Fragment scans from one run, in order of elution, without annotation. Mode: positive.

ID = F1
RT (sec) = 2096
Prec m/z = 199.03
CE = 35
67.02,"8.7"
69.00,"19.4"
69.94,"4.6"
70.83,"5.3"
71.73,"4.1"
74.03,"6.5"
78.80,"5.9"
80.97,"22.3"
83.00,"26.8"
83.93,"8.2"
84.96,"11.9"
86.00,"4.1"
93.07,"21.3"
96.30,"9.4"
97.00,"30.2"
99.93,"13.3"
100.54,"4.7"
107.13,"23.2"
107.96,"17.0"
111.01,"33.8"
113.08,"3.4"
114.12,"11.5"
120.99,"6.0"
123.03,"3.6"
123.89,"4.1"
125.19,"5.1"
126.29,"4.0"
135.03,"3.5"
139.16,"14.6"
142.26,"9.1"
153.40,"3.9"
156.70,"6.3"
157.95,"100.0"
163.10,"39.4"
180.94,"63.7"
190.15,"4.4"
//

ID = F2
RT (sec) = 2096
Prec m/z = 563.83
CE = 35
393.53,"33.4"
489.00,"44.9"
502.88,"23.4"
504.90,"14.7"
510.88,"27.2"
516.46,"72.9"
519.10,"13.6"
521.93,"31.8"
522.82,"39.9"
527.80,"100.0"
528.73,"24.7"
535.80,"37.2"
537.55,"27.8"
544.90,"60.4"
548.88,"65.8"
//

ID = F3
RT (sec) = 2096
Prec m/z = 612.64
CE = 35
227.68,"17.1"
269.22,"11.5"
566.82,"20.4"
573.06,"12.6"
576.02,"59.0"
589.86,"34.4"
591.07,"46.7"
594.33,"100.0"
595.29,"23.0"
//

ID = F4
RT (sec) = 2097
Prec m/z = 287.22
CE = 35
147.04,"6.2"
164.60,"11.2"
170.85,"6.6"
175.00,"30.9"
182.84,"12.6"
187.38,"29.8"
196.99,"16.2"
199.00,"49.4"
202.12,"14.6"
210.72,"8.6"
217.43,"17.1"
223.13,"5.7"
225.03,"49.0"
226.95,"12.3"
228.07,"15.8"
241.93,"11.1"
243.89,"24.2"
246.00,"12.2"
251.08,"14.0"
256.23,"20.9"
259.13,"14.8"
269.25,"100.0"
270.12,"57.8"
277.71,"54.8"
279.72,"49.1"
//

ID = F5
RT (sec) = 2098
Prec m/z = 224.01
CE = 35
179.37,"6.8"
181.53,"3.1"
182.95,"100.0"
200.88,"2.4"
206.44,"5.4"
207.12,"25.0"
208.11,"3.0"
//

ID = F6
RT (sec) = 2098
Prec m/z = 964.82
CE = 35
462.98,"100.0"
//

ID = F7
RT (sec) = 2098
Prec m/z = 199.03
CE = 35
68.58,"12.9"
70.11,"6.2"
71.03,"8.0"
81.03,"23.1"
81.83,"9.4"
82.94,"77.5"
84.07,"11.6"
85.05,"27.1"
86.15,"7.0"
90.84,"9.1"
92.97,"50.5"
94.09,"12.6"
94.96,"10.7"
96.89,"70.6"
98.05,"33.4"
100.03,"13.1"
107.03,"52.2"
111.01,"27.1"
112.10,"13.3"
114.11,"22.1"
115.11,"12.0"
121.00,"24.3"
122.06,"18.7"
125.05,"26.8"
128.61,"6.3"
134.92,"21.6"
142.96,"6.6"
152.93,"24.3"
156.28,"11.6"
157.36,"30.6"
158.01,"86.9"
163.01,"47.0"
178.07,"6.2"
180.55,"10.2"
181.17,"100.0"
199.11,"17.2"
//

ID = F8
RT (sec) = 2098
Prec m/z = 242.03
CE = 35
108.16,"5.9"
195.24,"8.9"
200.86,"100.0"
221.17,"10.6"
224.20,"10.2"
//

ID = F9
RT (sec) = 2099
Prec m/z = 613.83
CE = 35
356.25,"27.7"
475.23,"23.7"
486.49,"37.4"
594.68,"100.0"
//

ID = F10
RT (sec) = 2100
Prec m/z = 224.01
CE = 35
158.73,"2.0"
178.00,"5.4"
182.30,"8.0"
182.92,"100.0"
193.24,"2.3"
200.82,"14.0"
203.88,"2.6"
206.36,"8.1"
207.16,"41.6"
//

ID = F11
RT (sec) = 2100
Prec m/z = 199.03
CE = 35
68.93,"45.4"
71.04,"5.0"
82.95,"12.3"
83.89,"7.0"
85.84,"4.8"
93.09,"16.7"
94.97,"5.3"
95.64,"9.9"
96.84,"20.0"
99.78,"5.3"
106.97,"24.5"
108.83,"3.8"
111.07,"11.3"
112.15,"5.4"
120.52,"7.1"
121.70,"6.5"
124.65,"3.5"
125.28,"12.8"
129.23,"22.4"
135.49,"9.0"
138.98,"13.1"
141.93,"11.1"
143.20,"13.9"
156.18,"4.2"
156.89,"11.2"
157.84,"52.0"
163.04,"4.6"
180.98,"100.0"
//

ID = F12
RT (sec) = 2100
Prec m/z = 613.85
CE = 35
357.96,"95.9"
455.18,"11.7"
485.77,"20.7"
567.98,"100.0"
570.68,"40.0"
577.84,"67.6"
578.54,"11.6"
590.88,"11.6"
594.86,"39.5"
596.02,"20.7"
//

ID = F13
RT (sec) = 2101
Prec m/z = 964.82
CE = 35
495.54,"12.1"
556.15,"11.2"
813.40,"6.6"
920.38,"13.9"
928.78,"5.1"
953.07,"100.0"
//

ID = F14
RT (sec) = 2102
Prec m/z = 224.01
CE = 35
112.02,"3.0"
152.02,"3.1"
178.11,"2.7"
182.83,"100.0"
200.82,"13.0"
207.08,"64.7"
208.11,"2.2"
//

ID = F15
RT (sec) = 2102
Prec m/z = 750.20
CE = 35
676.68,"92.2"
730.90,"100.0"
731.62,"24.5"
738.33,"44.5"
//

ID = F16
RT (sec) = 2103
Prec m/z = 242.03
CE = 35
200.93,"100.0"
210.20,"3.9"
214.24,"5.5"
218.99,"4.0"
224.20,"7.8"
225.49,"6.8"
230.67,"7.0"
//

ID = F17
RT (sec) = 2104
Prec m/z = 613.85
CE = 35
464.60,"24.6"
508.23,"17.6"
517.67,"48.9"
598.80,"20.2"
601.75,"15.7"
602.50,"100.0"
604.54,"59.4"
//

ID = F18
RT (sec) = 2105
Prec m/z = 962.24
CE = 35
358.12,"69.9"
419.55,"38.7"
472.18,"62.1"
690.89,"81.6"
731.51,"100.0"
//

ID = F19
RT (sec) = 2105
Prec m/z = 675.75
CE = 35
543.70,"16.9"
629.81,"40.0"
657.46,"90.4"
666.31,"100.0"
//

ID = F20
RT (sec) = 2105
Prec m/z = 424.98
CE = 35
136.78,"24.8"
201.48,"60.8"
215.31,"31.8"
224.78,"44.1"
271.30,"27.6"
289.10,"13.4"
312.88,"11.8"
328.74,"65.4"
367.73,"72.7"
378.54,"100.0"
379.22,"27.7"
382.52,"80.0"
389.11,"17.6"
392.98,"37.4"
397.89,"71.3"
406.38,"24.7"
407.10,"47.9"
408.19,"60.4"
409.33,"44.8"
413.18,"51.8"
415.36,"17.6"
416.04,"21.9"
//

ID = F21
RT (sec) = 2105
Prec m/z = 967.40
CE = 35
638.81,"100.0"
947.86,"90.4"
//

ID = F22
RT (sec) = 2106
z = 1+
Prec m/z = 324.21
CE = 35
166.03,"2.2"
212.16,"3.9"
268.24,"100.0"
//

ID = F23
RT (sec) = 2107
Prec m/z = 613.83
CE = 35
321.45,"25.7"
402.17,"12.0"
411.19,"37.3"
492.17,"10.8"
517.21,"21.9"
524.33,"21.2"
528.10,"12.4"
586.24,"10.0"
588.67,"31.1"
595.20,"36.5"
596.24,"11.6"
597.84,"100.0"
605.33,"62.8"
608.51,"18.1"
614.21,"34.8"
//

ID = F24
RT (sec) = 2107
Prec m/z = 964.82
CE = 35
587.42,"7.8"
918.52,"18.4"
920.71,"100.0"
923.70,"38.5"
928.38,"13.1"
947.41,"18.1"
//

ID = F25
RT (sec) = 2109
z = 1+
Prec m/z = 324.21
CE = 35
212.09,"3.7"
268.14,"100.0"
//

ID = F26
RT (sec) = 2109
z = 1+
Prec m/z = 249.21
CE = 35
100.91,"6.8"
114.29,"5.0"
114.91,"22.2"
116.97,"8.7"
172.97,"100.0"
174.82,"6.6"
190.94,"2.6"
193.00,"2.5"
202.99,"5.0"
204.82,"2.1"
207.98,"2.5"
220.89,"2.9"
231.02,"7.7"
//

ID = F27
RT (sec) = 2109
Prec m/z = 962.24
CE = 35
294.48,"56.8"
433.23,"16.4"
812.74,"23.8"
917.74,"29.8"
942.61,"12.7"
943.35,"100.0"
//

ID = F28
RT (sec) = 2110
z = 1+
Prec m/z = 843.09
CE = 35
241.50,"30.9"
462.41,"100.0"
540.11,"28.9"
720.12,"36.0"
778.76,"98.5"
806.01,"81.0"
814.43,"16.5"
816.05,"59.2"
//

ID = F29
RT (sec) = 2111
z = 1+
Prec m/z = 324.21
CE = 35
212.20,"3.2"
268.15,"100.0"
//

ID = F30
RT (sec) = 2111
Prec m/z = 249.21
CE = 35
97.17,"2.5"
101.00,"3.9"
114.82,"31.1"
116.79,"6.7"
132.88,"2.9"
159.06,"2.3"
160.86,"2.5"
172.94,"100.0"
174.89,"14.5"
190.89,"3.1"
193.12,"2.2"
202.90,"7.7"
221.06,"8.4"
230.83,"8.3"
//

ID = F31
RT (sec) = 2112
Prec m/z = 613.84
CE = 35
480.96,"29.6"
489.14,"11.5"
516.73,"28.7"
574.03,"16.3"
577.29,"16.6"
585.40,"14.1"
587.44,"47.1"
596.06,"100.0"
601.70,"53.0"
602.98,"6.3"
//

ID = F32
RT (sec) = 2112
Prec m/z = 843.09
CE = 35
708.62,"53.1"
756.34,"100.0"
//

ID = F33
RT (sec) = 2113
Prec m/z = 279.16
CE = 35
123.27,"3.5"
149.03,"14.8"
166.97,"18.7"
204.21,"10.8"
204.92,"100.0"
215.96,"2.4"
251.05,"3.7"
260.98,"7.4"
261.81,"3.9"
//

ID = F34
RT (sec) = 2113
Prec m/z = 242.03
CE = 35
157.08,"2.9"
182.39,"7.3"
197.01,"2.2"
198.13,"3.6"
200.17,"18.2"
200.85,"100.0"
210.07,"9.0"
213.88,"2.9"
223.71,"25.0"
224.91,"10.1"
//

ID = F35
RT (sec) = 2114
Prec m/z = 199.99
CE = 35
81.07,"2.9"
85.01,"4.1"
100.04,"2.1"
112.12,"3.0"
121.06,"2.2"
122.72,"2.1"
126.05,"4.0"
140.06,"2.5"
158.91,"100.0"
170.45,"3.8"
176.85,"2.2"
181.95,"7.1"
183.27,"5.2"
//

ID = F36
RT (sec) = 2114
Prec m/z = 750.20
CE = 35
367.62,"39.5"
415.25,"55.4"
622.82,"42.1"
626.10,"100.0"
695.36,"41.9"
702.55,"27.4"
723.95,"17.8"
727.93,"42.0"
//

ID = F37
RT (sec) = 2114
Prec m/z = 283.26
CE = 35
94.81,"6.9"
132.44,"2.3"
135.15,"8.5"
136.77,"3.5"
148.95,"5.7"
151.01,"2.7"
153.05,"2.8"
155.21,"2.1"
157.28,"4.1"
165.22,"8.8"
166.86,"3.4"
168.78,"2.7"
179.10,"2.3"
183.00,"3.3"
190.95,"2.1"
194.84,"2.6"
199.15,"2.8"
213.06,"4.2"
237.02,"4.4"
238.19,"3.3"
241.74,"12.9"
247.22,"27.8"
254.23,"2.4"
265.23,"100.0"
//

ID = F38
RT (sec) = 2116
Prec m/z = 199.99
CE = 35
72.11,"2.3"
83.30,"4.0"
98.98,"3.2"
120.98,"4.9"
158.86,"100.0"
164.03,"2.3"
182.02,"4.2"
//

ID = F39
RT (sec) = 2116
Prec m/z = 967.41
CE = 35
449.61,"45.7"
856.31,"100.0"
903.86,"89.8"
961.34,"44.6"
//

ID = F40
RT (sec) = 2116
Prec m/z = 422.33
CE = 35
188.07,"21.9"
227.24,"12.5"
377.54,"36.2"
381.30,"7.9"
383.85,"7.9"
390.87,"100.0"
392.29,"36.2"
//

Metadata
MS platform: LTQ-FT (Thermo Fisher Scientific)
Run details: blank or medium control
Dataset: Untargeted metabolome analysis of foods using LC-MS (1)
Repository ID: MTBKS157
